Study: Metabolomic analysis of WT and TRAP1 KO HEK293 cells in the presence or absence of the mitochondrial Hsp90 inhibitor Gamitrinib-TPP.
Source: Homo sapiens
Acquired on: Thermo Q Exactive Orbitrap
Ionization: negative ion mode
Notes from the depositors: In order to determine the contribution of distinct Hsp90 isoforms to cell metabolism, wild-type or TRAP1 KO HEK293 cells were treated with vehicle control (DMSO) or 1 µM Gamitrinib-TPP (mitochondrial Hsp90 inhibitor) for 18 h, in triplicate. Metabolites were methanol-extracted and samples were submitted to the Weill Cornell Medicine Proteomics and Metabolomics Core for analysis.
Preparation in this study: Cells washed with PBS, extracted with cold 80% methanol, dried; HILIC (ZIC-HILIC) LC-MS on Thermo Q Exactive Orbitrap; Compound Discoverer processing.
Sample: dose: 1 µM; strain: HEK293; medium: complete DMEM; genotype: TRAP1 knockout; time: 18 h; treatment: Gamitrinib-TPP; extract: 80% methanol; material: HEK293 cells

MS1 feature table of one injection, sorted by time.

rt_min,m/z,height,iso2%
11.68,331.055,2.7e5,-
11.68,498.147,1.8e5,-
11.68,364.038,1.7e5,-
11.68,191.020,1.5e5,-
11.68,244.023,1.4e5,-
11.68,595.112,1.0e5,-
11.68,391.021,6.9e4,-
11.68,115.051,6.5e4,-
11.68,245.971,6.1e4,-
11.68,71.517,5.7e4,-
11.68,478.081,5.3e4,-
11.68,331.046,5.3e4,-
11.68,440.103,2.7e4,-
11.68,433.113,2.7e4,-
11.70,469.126,2.3e5,-
11.70,140.035,1.4e5,-
11.70,484.116,1.3e5,-
11.70,99.045,8.5e4,-
11.70,390.034,7.9e4,-
11.70,573.130,7.9e4,-
11.70,164.072,7.3e4,-
11.70,520.129,7.1e4,-
11.70,128.039,5.9e4,-
11.70,357.134,5.7e4,-
11.70,185.082,5.6e4,-
11.70,142.026,5.3e4,-
11.70,139.052,4.9e4,-
11.70,335.055,2.4e4,-
11.72,146.091,2.2e5,-
11.72,115.077,1.8e5,-
11.72,353.037,1.3e5,-
11.72,506.098,1.1e5,-
11.72,250.020,1.1e5,-
11.72,638.166,1.1e5,-
11.72,146.030,1.1e5,-
11.72,468.011,9.7e4,-
11.72,154.087,8.3e4,-
11.72,646.118,7.2e4,-
11.72,667.187,7.1e4,-
11.72,145.014,6.2e4,-
11.72,343.995,6.1e4,-
11.72,141.056,5.9e4,-
11.72,202.072,5.9e4,-
11.72,327.997,5.4e4,-
11.72,323.063,4.4e4,-
11.72,317.057,4.1e4,-
11.72,128.042,3.3e4,-
11.74,146.057,2.2e5,-
11.74,204.005,2.2e5,-
11.74,477.077,2.0e5,-
11.74,135.045,1.4e5,-
11.74,206.001,7.7e4,-
11.74,162.020,6.6e4,-
11.74,183.971,5.2e4,-
11.74,471.069,5.2e4,-
11.74,159.103,4.1e4,-
11.74,133.052,4.0e4,-
11.74,379.978,3.9e4,-
11.74,360.048,2.7e4,-
11.76,397.988,2.1e5,-
11.76,120.038,2.0e5,-
11.76,257.078,1.9e5,-
11.76,321.011,1.0e5,-
11.76,147.020,9.3e4,-
11.76,229.083,8.8e4,-
11.76,272.054,7.0e4,-
11.76,528.080,6.5e4,-
11.76,416.141,4.6e4,-
11.76,97.029,4.6e4,-
11.76,538.003,4.4e4,-
11.76,202.018,4.4e4,-
11.76,375.019,4.1e4,-
11.76,203.067,3.8e4,-
11.76,201.040,3.4e4,-
11.76,79.956,3.2e4,-
11.78,220.028,1.9e5,-
11.78,165.019,1.9e5,-
11.78,245.078,1.4e5,-
11.78,95.976,1.2e5,-
11.78,294.083,1.2e5,-
11.78,460.026,1.2e5,-
11.78,322.008,7.5e4,-
11.78,171.139,6.6e4,-
11.78,470.101,5.2e4,-
11.78,280.104,3.9e4,-
11.78,127.999,3.8e4,-
11.78,117.031,3.8e4,-
11.80,359.045,1.7e5,-
11.80,267.072,1.5e5,-
11.80,441.080,5.9e4,-
11.80,258.038,5.9e4,-
11.80,315.096,5.8e4,-
11.80,492.083,5.1e4,-
11.80,259.057,4.2e4,-
11.80,152.046,3.8e4,-
11.80,435.040,3.2e4,-
11.80,118.041,3.1e4,-
11.82,96.009,1.6e5,-
11.82,131.990,1.1e5,-
11.82,106.041,7.4e4,-
